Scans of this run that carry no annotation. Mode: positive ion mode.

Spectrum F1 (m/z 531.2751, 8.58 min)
- over 20%: 119.085, 133.064
- up to 20%: 91.052, 96.086, 111.049, 118.920, 129.052, 135.077, 156.084, 181.047, 263.129, 264.125, 339.297, 411.308

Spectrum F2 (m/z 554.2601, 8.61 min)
- over 20%: 95.085, 419.182, 554.258
- up to 20%: 136.084, 143.089, 237.184, 280.271, 285.107, 329.248, 375.240, 432.126, 455.250, 501.340, 552.383

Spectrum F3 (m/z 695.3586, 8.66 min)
- over 20%: 184.075, 185.076, 581.239, 637.304, 638.310, 659.286
- up to 20%: 133.084, 186.073, 352.895, 393.091, 525.182, 526.185, 581.024, 582.237

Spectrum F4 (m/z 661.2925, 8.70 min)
- over 20%: 659.287
- up to 20%: 117.088, 140.109, 184.072, 361.169, 393.089, 582.246, 622.931, 633.934, 659.221, 661.293

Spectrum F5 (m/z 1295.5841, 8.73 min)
- over 20%: 637.302, 638.305, 639.309, 654.333, 659.287, 660.293
- up to 20%: 136.077, 385.357, 700.306, 757.573, 761.597, 782.555, 793.600, 810.564

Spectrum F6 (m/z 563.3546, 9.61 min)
- over 20%: 179.071, 391.209, 448.274, 503.335, 504.344, 563.355
- up to 20%: 135.118, 151.074, 180.069, 198.079, 199.086, 282.308, 428.686, 561.392

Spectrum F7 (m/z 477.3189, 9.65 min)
- over 20%: 153.053, 155.059, 311.297, 365.193, 477.319
- up to 20%: 154.062, 171.070, 184.895, 193.046, 253.066, 366.195, 366.229, 367.190, 417.301

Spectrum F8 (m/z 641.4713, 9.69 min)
- over 20%: 216.136, 234.150, 244.131, 262.142, 280.153, 281.155, 298.162, 477.318
- up to 20%: 101.075, 109.103, 223.103, 246.144, 275.150, 639.425

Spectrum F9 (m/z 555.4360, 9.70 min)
- over 20%: 190.123, 197.082, 208.132, 234.113, 236.127, 254.140
- up to 20%: 101.068, 145.099, 176.104, 179.068, 206.115, 218.120, 255.140, 255.181

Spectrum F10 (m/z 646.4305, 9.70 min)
- over 20%: 223.097, 244.131, 283.117, 474.274, 586.407, 646.428
- up to 20%: 85.096, 111.041, 184.072, 239.093, 264.279, 298.159, 526.380, 584.393

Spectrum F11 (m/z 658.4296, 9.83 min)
- over 20%: 274.141, 292.154, 598.421, 658.429
- up to 20%: 95.085, 110.073, 161.065, 177.103, 211.107, 219.133, 229.139, 293.154, 486.286, 546.300

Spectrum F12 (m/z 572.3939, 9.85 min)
- over 20%: 111.070, 202.123, 248.128, 249.134, 266.138, 284.229, 288.121, 317.176, 400.243, 401.248, 460.267, 512.373, 572.391
- up to 20%: 91.055

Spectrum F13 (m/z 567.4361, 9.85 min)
- over 20%: 202.122, 220.132, 248.128, 249.132, 266.139
- up to 20%: 174.128, 175.109, 193.123, 203.122, 206.083, 230.120, 267.143, 299.305, 310.310

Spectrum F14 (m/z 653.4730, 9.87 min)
- over 20%: 101.070, 246.148, 247.131, 292.154, 293.157, 310.166
- up to 20%: 202.163, 228.136, 229.124, 256.134, 265.144, 274.151, 334.161, 368.207

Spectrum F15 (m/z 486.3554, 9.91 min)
- over 20%: 374.230, 486.355
- up to 20%: 58.005, 98.070, 124.840, 171.005, 194.122, 219.996, 254.290, 256.236, 262.109, 263.120, 375.231, 468.355

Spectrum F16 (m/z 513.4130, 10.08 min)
- over 20%: 513.413
- up to 20%: 91.051, 109.099, 115.093, 119.085, 142.942, 211.107, 239.157, 255.254, 255.286, 371.177, 461.831, 492.205, 511.572

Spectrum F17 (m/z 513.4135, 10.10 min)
- over 20%: 513.414
- up to 20%: 164.104, 167.072, 187.113, 214.832, 256.259, 284.265, 317.900, 355.218, 436.165, 445.405, 451.783, 468.158, 486.585

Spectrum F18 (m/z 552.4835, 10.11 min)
- over 20%: 133.082, 550.626
- up to 20%: 89.057, 109.059, 111.078, 141.068, 143.080, 217.066, 227.102, 250.245, 261.163, 311.299, 393.166, 535.517

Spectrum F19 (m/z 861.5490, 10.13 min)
- over 20%: 184.071, 415.174, 416.176, 471.238, 472.243, 527.302, 528.304, 581.229, 582.246, 583.368, 583.375, 619.289, 675.349, 861.553

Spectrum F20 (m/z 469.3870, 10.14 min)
- over 20%: 469.386
- up to 20%: 102.065, 133.086, 180.975, 230.256, 240.246, 247.054, 250.195, 268.262, 339.085, 395.163, 401.256, 460.836, 465.270

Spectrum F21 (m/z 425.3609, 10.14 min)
- over 20%: 425.361
- up to 20%: 95.083, 126.991, 140.988, 183.048, 193.120, 267.143, 269.064, 324.329, 337.100, 390.243, 409.392

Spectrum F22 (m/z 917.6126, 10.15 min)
- over 20%: 415.174, 471.236, 472.241, 527.306, 528.298, 637.298, 731.421, 781.554
- up to 20%: 95.085, 246.926, 583.357, 675.360, 675.893, 676.355

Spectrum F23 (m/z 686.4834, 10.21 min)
- over 20%: 251.091, 252.092, 269.104, 270.111, 308.152
- up to 20%: 99.077, 117.087, 205.083, 215.073, 290.144, 325.160, 326.172, 629.453, 683.625

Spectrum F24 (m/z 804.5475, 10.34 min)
- over 20%: 146.981, 184.072, 625.507, 745.469, 747.496
- up to 20%: 145.995, 185.071, 186.121, 601.518, 621.484, 623.501, 727.343, 748.501, 749.505

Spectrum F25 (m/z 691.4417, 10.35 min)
- over 20%: 184.073, 185.077, 233.079, 251.093, 688.475, 689.474, 691.442
- up to 20%: 86.095, 175.132, 234.079, 519.287, 610.456, 628.459, 688.417

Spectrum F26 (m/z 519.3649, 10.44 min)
- over 20%: 407.241, 519.366
- up to 20%: 153.054, 183.048, 184.882, 251.044, 262.991, 277.102, 277.128, 295.116, 309.111, 319.020, 408.241, 409.231

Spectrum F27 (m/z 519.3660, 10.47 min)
- over 20%: 519.366
- up to 20%: 113.084, 120.019, 126.065, 181.050, 242.287, 295.110, 335.212, 351.265, 390.262, 407.242, 408.245, 418.471, 465.306

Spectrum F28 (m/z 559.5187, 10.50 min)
- over 20%: 559.521
- up to 20%: 111.078, 166.091, 282.281, 303.250, 335.183, 348.884, 353.433, 373.002, 383.763, 389.152, 425.827, 450.254, 501.380

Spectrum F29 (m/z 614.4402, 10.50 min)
- over 20%: 502.313, 614.436
- up to 20%: 95.083, 129.069, 177.108, 203.134, 207.140, 221.139, 271.282, 296.900, 327.192, 421.339, 446.008, 566.581

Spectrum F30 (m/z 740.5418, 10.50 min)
- over 20%: 184.072
- up to 20%: 146.984, 183.937, 186.075, 285.121, 423.369, 467.376, 549.475, 599.512, 601.523, 603.547, 683.493, 736.572, 740.548

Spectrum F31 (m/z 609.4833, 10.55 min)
- over 20%: 177.129, 204.137, 248.130, 250.146, 258.114, 276.123, 282.281, 294.132, 299.302, 310.310, 350.195, 565.569
- up to 20%: 202.128, 206.143

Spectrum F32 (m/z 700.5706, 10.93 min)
- over 20%: 184.073, 264.268, 265.268
- up to 20%: 185.074, 239.238, 252.271, 266.279, 282.278, 339.291, 490.509, 520.511, 521.511, 682.558, 683.576

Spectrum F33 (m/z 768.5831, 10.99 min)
- over 20%: 184.072
- up to 20%: 146.979, 195.000, 339.292, 563.547, 577.519, 625.522, 627.541, 707.500, 708.514, 709.510, 710.517, 766.572, 768.589

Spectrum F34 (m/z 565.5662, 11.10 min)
- over 20%: 264.268, 281.294, 282.281, 283.282, 299.305, 309.331, 310.311, 311.312, 327.338
- up to 20%: 186.165, 252.262, 265.273, 371.181, 482.280

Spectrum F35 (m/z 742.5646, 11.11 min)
- over 20%: 184.073
- up to 20%: 109.104, 146.982, 185.080, 195.001, 251.098, 308.153, 474.073, 551.508, 560.477, 603.533, 605.555, 683.510, 697.487

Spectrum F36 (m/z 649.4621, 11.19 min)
- over 20%: 264.267, 535.331, 537.341, 647.447, 649.462
- up to 20%: 155.013, 183.174, 195.060, 213.072, 214.071, 255.165, 536.342, 588.522, 589.440

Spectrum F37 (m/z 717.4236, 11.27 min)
- over 20%: 184.074, 497.278, 498.280, 717.430
- up to 20%: 87.042, 109.103, 151.112, 151.842, 184.115, 185.071, 194.158, 206.037, 218.131, 221.151

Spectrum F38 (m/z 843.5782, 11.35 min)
- over 20%: 87.038, 200.125, 203.123, 293.251, 364.174, 366.193, 387.296, 461.258, 772.553, 780.560, 783.595, 840.521, 841.510, 843.584

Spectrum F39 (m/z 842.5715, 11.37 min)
- over 20%: 146.982, 258.155, 697.475, 756.548, 782.565, 842.572
- up to 20%: 87.040, 195.006, 203.125, 261.176, 328.158, 346.166, 574.473, 643.354

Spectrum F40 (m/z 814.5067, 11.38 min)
- over 20%: 146.981, 184.074, 185.077, 756.553, 757.552
- up to 20%: 61.092, 124.104, 175.138, 186.083, 627.537, 695.449, 754.537, 780.536, 812.624

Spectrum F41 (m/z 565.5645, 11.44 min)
- over 20%: 252.271, 282.278, 309.329, 310.309, 311.312
- up to 20%: 144.101, 185.149, 264.267, 281.350, 300.232, 313.322, 327.333, 499.255, 546.562

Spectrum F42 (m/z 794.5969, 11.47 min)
- over 20%: 184.073, 459.242, 603.531, 734.520, 794.597
- up to 20%: 86.098, 133.001, 146.980, 194.998, 198.970, 339.287, 725.558, 734.567, 735.529

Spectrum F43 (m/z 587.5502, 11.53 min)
- over 20%: 587.548
- up to 20%: 133.105, 139.099, 171.149, 176.065, 184.890, 220.971, 265.140, 275.857, 351.177, 411.318, 415.315, 462.204, 578.992

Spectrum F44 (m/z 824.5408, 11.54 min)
- over 20%: 101.076, 146.983, 184.074, 345.216, 500.319, 573.487, 574.492, 697.474, 756.552, 757.545, 758.555
- up to 20%: 135.117, 200.134, 709.614

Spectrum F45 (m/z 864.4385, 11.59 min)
- over 20%: 117.983, 119.088, 146.985, 159.136, 216.920, 236.998, 305.964, 310.280, 450.259, 756.552, 769.586, 793.576, 808.572, 864.448

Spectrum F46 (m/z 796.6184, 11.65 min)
- over 20%: 184.073, 185.076, 351.107, 462.270
- up to 20%: 104.114, 109.105, 138.130, 145.084, 146.981, 186.076, 195.006, 339.287, 611.539, 733.514

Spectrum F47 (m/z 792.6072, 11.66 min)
- over 20%: 101.072, 146.981, 164.010, 184.074, 192.994, 195.002, 198.972, 339.295, 603.540, 731.478, 735.536
- up to 20%: 351.105, 667.621, 734.590

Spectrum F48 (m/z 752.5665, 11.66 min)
- over 20%: 86.094, 95.085, 146.981, 184.073, 361.276, 362.270, 441.241, 551.505, 573.488, 697.476
- up to 20%: 307.297, 320.152, 478.325, 571.474

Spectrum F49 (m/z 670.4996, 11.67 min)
- over 20%: 558.375, 670.499
- up to 20%: 177.089, 205.141, 277.135, 311.299, 312.300, 316.119, 386.352, 387.283, 463.407, 560.389, 629.367, 634.359

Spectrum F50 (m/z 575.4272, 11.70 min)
- over 20%: 463.301, 575.427
- up to 20%: 137.059, 182.057, 201.062, 241.119, 262.005, 351.173, 351.211, 364.892, 371.705, 464.310, 465.318, 573.430

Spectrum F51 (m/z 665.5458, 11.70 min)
- over 20%: 111.114, 121.064, 174.129, 202.119, 204.137, 205.140, 276.123, 277.128, 283.260
- up to 20%: 60.029, 248.131, 249.133, 279.127, 294.131

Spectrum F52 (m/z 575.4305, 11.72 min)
- over 20%: 463.304, 575.430
- up to 20%: 80.944, 147.118, 181.056, 231.072, 313.296, 315.167, 351.181, 352.184, 419.091, 464.308, 465.319, 573.394

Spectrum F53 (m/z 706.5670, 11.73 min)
- over 20%: 184.074
- up to 20%: 93.887, 111.123, 126.032, 145.082, 171.849, 176.062, 185.078, 202.102, 204.983, 244.978, 437.366, 635.505, 704.547

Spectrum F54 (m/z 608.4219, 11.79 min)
- over 20%: 282.316, 283.320, 310.309, 608.423
- up to 20%: 87.042, 90.975, 101.070, 133.087, 282.279, 283.266, 309.324, 522.607, 565.577, 570.538

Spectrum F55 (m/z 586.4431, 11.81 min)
- over 20%: 418.250, 474.314, 530.382
- up to 20%: 95.088, 151.086, 168.032, 176.068, 227.199, 282.166, 362.187, 363.188, 473.206, 475.319, 531.383

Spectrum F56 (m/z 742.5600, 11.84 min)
- over 20%: 184.074, 683.454
- up to 20%: 86.099, 123.119, 137.137, 148.011, 164.010, 204.142, 239.241, 279.266, 557.468, 603.533, 605.465, 683.499

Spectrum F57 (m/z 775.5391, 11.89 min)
- over 20%: 184.075, 775.535
- up to 20%: 111.076, 146.975, 166.060, 184.104, 195.002, 205.108, 233.166, 267.094, 595.461, 718.998, 719.455, 731.502

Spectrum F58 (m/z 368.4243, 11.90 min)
- over 20%: 187.145, 324.323, 368.427
- up to 20%: 90.974, 95.085, 133.100, 140.069, 147.117, 161.070, 200.125, 240.108, 259.239, 292.155, 325.325

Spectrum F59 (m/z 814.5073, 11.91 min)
- over 20%: 146.980, 184.073, 698.473, 756.546, 757.548
- up to 20%: 157.123, 184.009, 190.096, 233.175, 281.083, 347.126, 573.492, 805.620, 812.504

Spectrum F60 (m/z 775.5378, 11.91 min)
- over 20%: 117.089, 184.073, 195.002, 341.160, 775.529
- up to 20%: 146.979, 219.068, 287.273, 524.315, 663.396, 731.616, 772.542, 772.622, 772.662

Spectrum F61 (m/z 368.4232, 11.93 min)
- over 20%: 368.425
- up to 20%: 95.085, 107.081, 107.970, 135.114, 161.126, 162.139, 173.132, 176.072, 193.142, 211.037, 213.107, 248.245, 324.320

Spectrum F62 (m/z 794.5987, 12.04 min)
- over 20%: 146.983, 184.073, 185.075, 736.525
- up to 20%: 86.095, 121.121, 164.010, 195.002, 341.307, 459.238, 603.535, 733.507, 734.569, 794.608

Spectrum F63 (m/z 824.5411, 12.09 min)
- over 20%: 146.981, 184.075, 573.491, 756.548, 757.554
- up to 20%: 107.082, 200.109, 233.185, 307.080, 381.155, 574.492, 697.479, 699.480, 758.556

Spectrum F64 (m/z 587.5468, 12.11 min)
- over 20%: 587.546
- up to 20%: 122.931, 147.028, 148.008, 176.062, 188.123, 191.181, 283.264, 315.102, 345.154, 421.278, 445.711, 447.294, 546.363

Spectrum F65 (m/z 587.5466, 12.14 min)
- over 20%: 90.978, 587.548
- up to 20%: 104.006, 133.088, 180.977, 246.944, 310.307, 342.049, 398.088, 448.341, 513.339, 529.745, 571.399, 585.530

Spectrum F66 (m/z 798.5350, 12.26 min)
- over 20%: 184.073, 185.072, 798.544
- up to 20%: 132.107, 146.985, 156.149, 195.005, 295.267, 339.293, 340.138, 555.876, 625.507, 738.545, 796.621

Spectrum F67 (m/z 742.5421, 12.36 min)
- over 20%: 184.071, 185.074, 195.004, 602.526
- up to 20%: 81.072, 104.109, 146.978, 200.125, 252.166, 257.060, 601.526, 603.531, 683.471, 697.491

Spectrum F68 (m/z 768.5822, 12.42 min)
- over 20%: 184.072, 195.003
- up to 20%: 146.979, 164.009, 203.128, 239.062, 322.126, 433.237, 585.436, 709.513, 710.520, 724.484, 766.511, 768.581

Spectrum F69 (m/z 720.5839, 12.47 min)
- over 20%: 184.073, 185.073, 450.858
- up to 20%: 107.962, 175.150, 180.128, 233.170, 242.278, 291.215, 352.891, 363.080, 388.842, 577.518, 720.580

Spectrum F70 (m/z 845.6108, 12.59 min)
- over 20%: 46.057, 121.063, 184.069, 207.091, 261.167, 269.097, 279.085, 298.097, 587.434, 782.570, 785.575, 786.583, 842.666, 845.609

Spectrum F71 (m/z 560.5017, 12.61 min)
- over 20%: 176.072, 560.505
- up to 20%: 182.121, 191.007, 216.931, 243.272, 399.231, 415.009, 415.196, 416.189, 468.428, 503.430, 515.057, 552.999

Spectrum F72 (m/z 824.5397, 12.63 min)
- over 20%: 322.128, 573.485, 697.477, 698.477, 756.553, 757.553
- up to 20%: 103.850, 162.950, 184.069, 251.133, 552.491, 574.496, 754.541, 824.537

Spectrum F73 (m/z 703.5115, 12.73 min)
- over 20%: 184.073, 703.511
- up to 20%: 98.986, 125.000, 185.082, 208.071, 254.068, 266.965, 339.288, 340.297, 368.139, 579.865, 591.382, 592.391

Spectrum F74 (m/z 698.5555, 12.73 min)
- over 20%: 163.074, 181.047, 235.060, 253.070, 309.134, 591.386
- up to 20%: 129.087, 189.057, 209.080, 225.080, 254.077, 373.206, 539.476, 638.558

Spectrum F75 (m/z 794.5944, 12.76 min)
- over 20%: 184.073, 185.078, 195.000, 198.967, 337.274, 404.198, 605.535
- up to 20%: 86.096, 302.146, 603.524, 735.554, 790.529, 792.574, 794.589

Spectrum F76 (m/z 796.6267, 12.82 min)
- over 20%: 146.982, 184.074, 195.003, 589.573, 603.528, 794.500
- up to 20%: 86.093, 185.079, 186.077, 258.147, 348.145, 728.547, 793.508, 794.606

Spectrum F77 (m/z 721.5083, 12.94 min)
- over 20%: 184.075, 361.272, 685.437
- up to 20%: 86.095, 87.040, 146.977, 155.013, 326.223, 441.959, 446.312, 497.295, 549.491, 606.552, 663.455

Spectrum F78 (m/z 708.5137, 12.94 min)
- over 20%: 184.071, 495.271, 496.273, 551.329, 552.334, 607.393, 608.393, 663.455, 664.453
- up to 20%: 185.077, 383.145, 553.331, 609.398, 664.528

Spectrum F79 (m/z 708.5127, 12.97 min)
- over 20%: 495.267, 496.261, 551.329, 552.335, 607.391, 608.393, 663.453, 664.451
- up to 20%: 184.071, 185.077, 439.338, 609.400, 664.554, 665.467

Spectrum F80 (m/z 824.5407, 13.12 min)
- over 20%: 146.982, 166.095, 184.074, 573.483, 697.485, 698.500, 756.555, 757.557
- up to 20%: 134.100, 307.088, 552.506, 574.488, 756.680, 758.561

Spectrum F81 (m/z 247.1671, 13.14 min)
- over 20%: 107.059, 124.086, 148.089
- up to 20%: 80.945, 83.060, 122.082, 125.094, 150.069, 161.114, 165.113, 186.097, 187.121, 191.096, 201.136

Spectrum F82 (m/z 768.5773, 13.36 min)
- over 20%: 184.074
- up to 20%: 95.087, 164.013, 185.078, 186.075, 227.138, 227.171, 478.329, 577.515, 578.515, 630.547, 674.602, 710.514, 768.586

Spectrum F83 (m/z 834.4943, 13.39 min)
- over 20%: 184.073, 478.325, 834.490
- up to 20%: 166.063, 359.241, 479.332, 552.262, 552.482, 577.518, 577.589, 579.255, 689.642, 788.484, 831.706

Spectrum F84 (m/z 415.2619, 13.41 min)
- over 20%: 101.057, 160.083, 173.012, 184.072, 211.073, 240.098, 248.832, 256.003, 265.917, 278.931, 294.146, 329.178, 344.026, 347.185

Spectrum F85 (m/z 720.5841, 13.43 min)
- over 20%: 184.073, 577.518
- up to 20%: 113.077, 227.081, 233.121, 269.044, 288.936, 302.811, 314.270, 315.010, 316.950, 365.846, 383.681, 511.787

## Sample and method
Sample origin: Homo sapiens
MS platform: maXis
Material: sputum
Clinical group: non-cystic fibrosis
Method: maXis
Time: day -66
Title: Rapid Response non-CF1
Accession: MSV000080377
